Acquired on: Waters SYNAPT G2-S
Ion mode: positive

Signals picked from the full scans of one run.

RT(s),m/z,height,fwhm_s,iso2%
911,743.1947,2.7e3,37,-
911,848.2484,2.3e3,43,-
911,842.2781,2.2e3,26,-
911,688.2050,1.7e3,38,-
915,468.0744,2.3e3,88,-
915,819.2283,1.8e3,38,-
920,814.1951,4.0e3,38,-
920,783.1803,1.5e3,41,-
923,158.0923,5.1e3,26,-
923,818.2167,2.0e3,50,-
923,446.1418,1.0e3,62,-
923,837.2500,9.8e2,46,-
927,309.1643,1.7e3,29,-
927,722.2649,1.3e3,45,-
927,470.1113,1.1e3,100,-
932,452.1007,3.3e3,126,-
932,162.1122,2.0e3,64,-
932,578.2150,1.8e3,34,-
932,743.2838,1.7e3,46,-
932,810.1210,1.4e3,22,-
932,469.0718,1.1e3,46,-
932,803.3399,9.4e2,45,-
932,291.1535,8.1e2,17,-
932,347.1195,6.1e2,17,-
935,481.1830,4.6e3,184,-
935,449.1566,2.0e3,231,-
935,679.2377,1.6e3,29,-
935,225.1239,1.1e3,29,-
940,743.2183,4.6e3,43,-
940,504.1019,1.4e3,29,-
940,581.1415,1.2e3,205,-
940,632.1400,8.2e2,21,-
940,671.1858,7.9e2,104,-
944,768.7028,2.7e3,21,-
944,806.7188,2.5e3,21,-
944,521.4525,1.5e3,21,-
944,599.5001,1.2e3,26,-
944,738.2734,1.1e3,45,-
944,495.4390,1.0e3,24,-
944,487.1571,1.0e3,184,-
944,754.6881,9.8e2,21,-
944,577.1660,8.5e2,29,-
944,486.4998,8.1e2,36,-
944,525.1728,8.1e2,34,-
944,285.3322,7.6e2,33,-
944,622.2509,7.4e2,26,-
944,709.2646,7.2e2,33,-
949,794.7170,4.2e3,26,-
949,808.7327,4.0e3,29,-
949,575.2607,3.9e3,336,-
949,820.7333,3.6e3,26,-
949,343.0144,2.2e3,188,-
949,678.1176,2.1e3,63,-
949,846.7497,2.0e3,24,-
949,509.4529,2.0e3,29,-
949,575.5000,1.9e3,38,-
949,799.3291,1.9e3,162,-
949,802.3377,1.8e3,67,-
949,533.1407,1.6e3,155,-
949,787.3160,1.6e3,138,-
949,535.4713,1.4e3,38,-
949,640.1895,1.4e3,104,-
949,825.2619,1.3e3,34,-
949,843.6773,1.3e3,21,-
949,495.1918,1.3e3,93,-
949,601.5159,1.1e3,24,-
949,675.2341,9.7e2,51,-
949,567.1693,9.0e2,46,-
949,589.1072,8.0e2,43,-
949,591.2539,7.6e2,43,-
953,796.7346,5.7e3,26,-
953,822.7484,5.7e3,26,-
953,848.7655,5.0e3,26,-
953,266.9981,3.9e3,202,-
953,525.2088,3.9e3,218,-
953,523.4706,3.7e3,29,-
953,782.7183,3.2e3,29,-
953,549.4849,3.0e3,34,-
953,834.7478,2.8e3,21,-
953,821.7306,2.1e3,21,-
953,268.9773,1.8e3,143,-
953,495.1235,1.7e3,247,-
953,563.5011,1.6e3,38,-
953,713.2227,1.5e3,38,-
953,577.2352,1.4e3,126,-
953,529.1074,1.2e3,112,-
953,774.2189,1.2e3,29,-
953,815.2165,1.0e3,38,-
953,789.2237,9.5e2,46,-
953,490.0547,7.8e2,29,-
953,812.2768,7.4e2,17,-
953,491.0508,5.9e2,33,-
956,207.0319,4.2e3,189,-
956,430.0870,4.0e3,205,-
956,537.4848,3.8e3,38,-
956,603.5300,2.0e3,46,-
956,565.5154,2.0e3,41,-
956,639.1755,1.4e3,46,-
956,644.1398,1.2e3,117,-
956,209.0109,1.2e3,134,-
